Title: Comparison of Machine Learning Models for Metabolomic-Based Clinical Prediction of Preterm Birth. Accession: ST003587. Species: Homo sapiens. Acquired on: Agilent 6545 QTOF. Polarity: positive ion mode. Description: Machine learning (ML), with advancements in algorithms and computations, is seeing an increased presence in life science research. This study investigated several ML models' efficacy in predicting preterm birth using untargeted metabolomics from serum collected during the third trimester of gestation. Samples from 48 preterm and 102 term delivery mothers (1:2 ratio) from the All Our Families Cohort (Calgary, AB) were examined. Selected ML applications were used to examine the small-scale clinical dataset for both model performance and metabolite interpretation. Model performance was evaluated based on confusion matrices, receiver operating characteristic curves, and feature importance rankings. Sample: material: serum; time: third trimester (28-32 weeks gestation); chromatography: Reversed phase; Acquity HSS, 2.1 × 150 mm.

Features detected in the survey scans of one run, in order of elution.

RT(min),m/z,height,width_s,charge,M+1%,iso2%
4.26,529.732,8.4e2,3,2,54,-
4.26,532.739,6.8e2,2,-,-,-
4.26,463.529,2.6e3,3,3,71,-
4.26,686.807,2.5e3,3,2,71,-
4.26,635.351,2.1e3,7,1,39,-
4.26,347.899,2.1e3,3,2,23,-
4.26,229.104,2.0e3,11,-,-,-
4.26,361.152,1.2e3,6,-,-,-
4.26,723.403,1.0e3,10,1,46,-
4.26,950.518,9.5e2,8,1,53,-
4.26,797.439,5.3e2,7,-,-,-
4.27,765.416,1.9e3,9,-,-,-
4.27,643.291,1.8e3,3,2,68,-
4.27,450.880,1.7e3,3,3,73,-
4.27,207.063,1.5e3,15,-,-,-
4.27,348.150,1.2e3,4,-,-,-
4.27,253.141,1.0e3,3,-,-,-
4.27,668.361,1.0e3,10,1,43,-
4.27,671.379,8.5e2,15,-,-,-
4.27,326.391,7.4e2,4,-,-,-
4.27,727.436,7.3e2,12,-,-,-
4.27,697.797,6.8e2,4,2,72,-
4.27,555.313,6.8e2,18,-,-,-
4.27,615.334,5.9e2,9,-,-,-
4.27,434.518,1.4e3,4,3,84,-
4.27,421.870,1.0e3,4,3,67,-
4.27,694.790,8.6e2,3,2,71,-
4.27,175.073,5.7e2,7,-,-,-
4.27,258.170,5.6e2,3,-,-,-
4.27,654.282,5.5e2,3,-,-,-
4.28,705.392,2.1e3,9,1,36,-
4.28,303.155,1.9e3,3,1,18,-
4.28,169.085,1.9e3,7,-,-,-
4.28,177.052,1.7e3,4,-,-,-
4.28,162.127,1.0e3,4,-,-,-
4.28,768.847,9.0e2,4,2,82,-
4.28,651.274,7.2e2,3,2,51,-
4.28,889.513,5.8e2,9,-,-,-
4.28,179.155,1.3e3,3,-,-,-
4.28,203.139,1.0e3,4,-,-,-
4.28,326.141,1.0e3,4,-,-,-
4.28,109.064,8.5e2,4,-,-,-
4.28,269.099,8.5e2,4,-,-,-
4.29,208.095,1.5e3,3,-,-,-
4.29,766.417,7.4e2,9,-,-,-
4.29,391.192,5.8e2,7,-,-,-
4.29,300.141,5.4e2,4,-,-,-
4.29,498.275,5.4e2,25,-,-,-
4.30,186.149,3.2e3,3,-,-,-
4.30,314.216,1.3e3,3,-,-,-
4.30,297.189,9.5e2,4,-,-,-
4.30,714.401,6.2e2,14,-,-,-
4.30,191.068,3.0e3,4,1,13,-
4.30,737.419,2.7e3,14,-,-,-
4.30,135.081,1.7e3,3,-,-,-
4.31,175.034,3.8e3,7,-,-,-
4.31,238.180,3.5e3,3,1,15,-
4.31,552.314,1.6e3,6,-,-,-
4.31,194.115,1.4e3,3,-,-,-
4.31,224.127,1.2e3,4,-,-,-
4.31,372.219,8.4e2,8,-,-,-
4.31,712.387,7.6e2,9,-,-,-
4.31,513.268,6.7e2,10,-,-,-
4.31,273.130,5.4e2,4,-,-,-
4.31,363.198,3.6e3,3,1,15,-
4.31,254.174,7.9e2,3,-,-,-
4.31,574.357,5.8e2,5,-,-,-
4.32,400.219,1.2e3,14,-,-,-
4.32,432.279,1.1e3,3,-,-,-
4.32,441.738,5.7e2,12,-,-,-
4.33,922.523,3.1e3,5,-,-,-
4.33,456.248,1.6e3,4,1,32,-
4.33,125.071,1.4e3,3,-,-,-
4.33,275.136,9.9e2,5,-,-,-
4.33,738.421,8.9e2,23,-,-,-
4.33,418.230,7.0e2,14,-,-,-
4.34,176.065,1.5e3,3,-,-,-
4.34,386.204,1.5e3,3,-,-,-
4.34,196.050,1.5e3,4,-,-,-
4.34,165.102,1.5e3,4,-,-,-
4.34,376.906,2.9e3,3,-,-,-
4.34,214.105,1.1e3,3,-,-,-
4.35,781.444,2.1e3,14,1,44,-
4.35,139.076,2.1e3,7,-,-,-
4.35,752.303,2.0e3,3,2,78,-
4.35,755.311,1.6e3,3,2,61,-
4.35,923.526,1.2e3,11,-,-,-
4.35,507.195,6.8e2,4,3,66,-
4.35,763.293,6.8e2,3,2,87,-
4.35,766.301,6.0e2,3,2,83,-
4.35,377.407,6.0e2,3,-,-,-
4.36,263.149,1.3e3,3,-,-,-
4.36,283.114,1.0e3,6,-,-,-
4.36,419.756,1.3e3,12,2,58,-
4.36,247.141,1.1e3,3,-,-,-
4.36,496.549,7.9e2,4,3,88,-
4.36,779.431,7.7e2,18,1,56,-
4.36,880.502,6.7e2,10,-,-,-
4.36,756.313,5.2e2,3,-,-,-
4.37,876.485,1.2e3,14,1,47,-
